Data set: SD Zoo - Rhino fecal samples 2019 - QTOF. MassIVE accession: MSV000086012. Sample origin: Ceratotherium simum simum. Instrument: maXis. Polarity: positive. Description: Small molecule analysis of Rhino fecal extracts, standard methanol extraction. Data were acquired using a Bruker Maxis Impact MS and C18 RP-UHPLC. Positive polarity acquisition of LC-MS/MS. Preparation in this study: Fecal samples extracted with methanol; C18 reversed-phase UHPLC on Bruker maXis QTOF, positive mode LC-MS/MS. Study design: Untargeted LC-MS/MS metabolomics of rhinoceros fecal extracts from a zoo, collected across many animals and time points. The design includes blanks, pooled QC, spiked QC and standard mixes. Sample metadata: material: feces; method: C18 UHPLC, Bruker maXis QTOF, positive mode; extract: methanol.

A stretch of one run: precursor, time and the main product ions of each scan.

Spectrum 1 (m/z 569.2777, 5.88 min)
569.281(999)
137.058(164)
123.043(163)
197.080(131)
237.114(130)
567.268(127)
163.074(106)
209.082(103)
101.061(95)
311.151(77)
193.083(76)
239.126(69)
153.053(68)
523.244(67)

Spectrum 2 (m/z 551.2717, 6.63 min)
551.274(999)
209.080(143)
181.084(107)
197.078(107)
123.082(100)
123.046(92)
549.344(80)
193.085(77)
293.171(77)
95.050(76)
163.071(74)
307.156(74)
237.110(70)
549.246(70)

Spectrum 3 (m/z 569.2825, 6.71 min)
569.281(999)
567.258(148)
137.060(121)
237.109(115)
181.084(110)
195.101(103)
123.044(101)
551.268(94)
209.079(85)
197.080(82)
184.076(82)
542.291(74)
211.095(72)
497.301(71)

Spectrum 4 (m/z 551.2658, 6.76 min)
551.266(999)
523.238(114)
181.087(68)
123.041(64)
295.155(62)
521.269(50)
165.055(42)
211.094(42)
151.151(39)
479.245(38)
507.245(38)
97.066(33)
508.253(32)
167.109(32)

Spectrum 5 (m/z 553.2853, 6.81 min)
553.286(999)
551.269(419)
523.272(150)
551.326(102)
524.278(84)
551.657(46)
123.043(42)
465.235(31)
525.290(28)
179.068(27)
535.270(25)
521.256(25)
533.265(25)
522.268(24)

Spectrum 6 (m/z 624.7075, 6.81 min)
622.035(999)
623.036(164)
540.011(112)
624.702(55)

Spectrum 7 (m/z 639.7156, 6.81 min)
639.714(999)
89.061(101)
123.042(92)
451.236(74)
407.214(62)
637.371(58)
181.086(55)
177.114(55)
329.167(55)
209.079(49)
223.095(46)
638.050(46)
637.704(45)
247.208(43)

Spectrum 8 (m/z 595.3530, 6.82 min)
595.353(999)
133.086(123)
89.062(121)
593.681(110)
593.346(91)
247.207(89)
181.083(64)
451.238(63)
177.111(61)
121.065(56)
123.043(53)
407.207(51)
237.113(51)
495.263(50)

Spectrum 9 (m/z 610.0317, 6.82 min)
610.028(999)
137.057(72)
133.087(67)
608.359(65)
451.239(54)
177.113(49)
608.015(48)
237.107(46)
247.208(43)
407.203(42)
124.082(41)
165.091(40)
209.081(35)
221.118(32)

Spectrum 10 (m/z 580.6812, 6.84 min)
580.676(999)
579.007(154)
578.672(147)
363.180(74)
407.208(72)
89.063(65)
133.087(65)
539.280(62)
247.210(62)
452.236(58)
451.233(57)
121.067(56)
181.087(55)
495.264(54)

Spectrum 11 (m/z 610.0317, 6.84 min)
610.028(999)
123.044(116)
608.021(108)
89.061(101)
608.360(94)
133.086(88)
137.060(73)
121.064(68)
177.112(68)
363.183(64)
181.085(61)
195.100(60)
197.077(55)
451.233(54)

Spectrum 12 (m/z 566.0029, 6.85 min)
566.001(999)
563.997(182)
133.087(181)
564.332(154)
89.061(140)
123.041(122)
495.265(109)
407.204(100)
177.114(96)
247.209(76)
267.126(66)
181.087(66)
137.056(64)
537.244(62)
